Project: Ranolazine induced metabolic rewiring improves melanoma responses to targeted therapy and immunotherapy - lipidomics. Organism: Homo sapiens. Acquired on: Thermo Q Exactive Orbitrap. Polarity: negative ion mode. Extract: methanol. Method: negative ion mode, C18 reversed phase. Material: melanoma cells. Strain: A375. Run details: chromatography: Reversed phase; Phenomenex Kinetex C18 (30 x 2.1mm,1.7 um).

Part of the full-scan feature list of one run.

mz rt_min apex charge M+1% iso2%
1430.0125 3.60 6.8e6 1 84 -
714.5028 3.60 4.0e5 2 75 -
156.0035 3.60 2.7e5 - - -
956.7336 3.60 2.5e5 1 55 -
156.1150 3.60 2.3e5 - - -
158.8942 3.60 2.1e5 - - -
159.0057 3.60 1.8e5 - - -
683.5837 3.61 7.0e6 1 45 10
1456.0265 3.61 2.6e6 1 79 -
669.5683 3.61 2.2e5 1 44 -
659.5402 3.61 2.0e5 - - -
641.5733 3.61 1.8e5 1 51 -
708.6516 3.62 3.3e6 1 49 14
1418.0113 3.62 7.8e5 1 79 39
1444.0256 3.62 5.3e5 1 90 -
711.6263 3.62 5.2e5 1 48 11
701.5953 3.62 4.7e5 1 57 18
648.6294 3.62 4.3e5 1 41 -
734.6680 3.62 2.4e5 1 55 -
1432.0238 3.63 3.8e6 1 65 29
692.6570 3.63 3.5e5 1 50 -
1408.0136 3.63 2.7e5 1 26 -
759.7608 3.63 2.3e5 1 57 22
1458.0403 3.63 1.5e6 1 79 33
715.5086 3.63 2.1e5 2 66 -
1446.0391 3.64 2.2e5 1 66 26
722.6680 3.64 2.1e5 1 50 -
577.5937 3.64 1.7e5 - - -
230.1397 3.65 3.1e5 - - -
154.0865 3.65 2.5e5 - - -
170.1179 3.65 2.3e5 - - -
283.1667 3.65 2.2e5 - - -
140.0707 3.65 2.2e5 - - -
228.1605 3.65 1.9e5 - - -
1461.0600 3.66 2.6e5 1 45 -
863.6945 3.70 3.8e5 1 55 18
862.6876 3.77 1.7e5 - - -
170.1182 3.84 1.9e5 - - -
166.0868 3.87 5.4e5 1 9 -
230.1401 3.87 3.0e5 - - -
140.0709 3.87 2.4e5 - - -
154.0867 3.87 2.2e5 - - -
283.1673 3.87 2.0e5 - - -
265.1486 3.92 2.3e5 1 20 -
325.1851 3.92 2.3e5 - - -
173.0450 3.94 2.6e5 - - -
184.0975 3.94 2.1e5 - - -
390.3133 3.97 2.8e5 - - -
283.1671 4.09 1.9e5 1 14 -
140.0708 4.11 2.0e5 - - -
166.0867 4.22 4.4e5 - - -
154.0866 4.22 2.2e5 - - -
230.1399 4.23 2.6e5 - - -
818.5936 4.34 4.7e5 1 47 -
844.6091 4.34 2.1e5 1 52 -
821.5678 4.34 1.8e5 1 58 -
197.8076 4.37 2.5e5 - - -
195.8105 4.37 2.1e5 - - -
435.2032 4.45 3.9e5 1 28 -
241.1084 4.46 2.0e5 - - -
311.1694 4.47 2.2e5 - - -
287.9949 4.47 2.1e5 - - -
273.1350 4.52 2.1e5 - - -
215.0924 4.70 2.5e5 - - -
245.1033 4.70 1.9e5 1 14 -
158.9747 4.72 9.8e5 - - -
243.8996 4.72 4.2e5 - - -
235.9738 4.72 2.4e5 - - -
217.0030 4.73 8.2e5 1 6 -
231.0874 4.73 2.1e5 1 12 -
341.1096 4.73 1.7e5 - - -
234.9759 4.74 4.3e5 1 7 39
158.9746 4.76 1.1e6 1 3 3
417.3225 4.83 1.4e6 1 25 5
389.2912 4.86 1.5e6 1 23 -
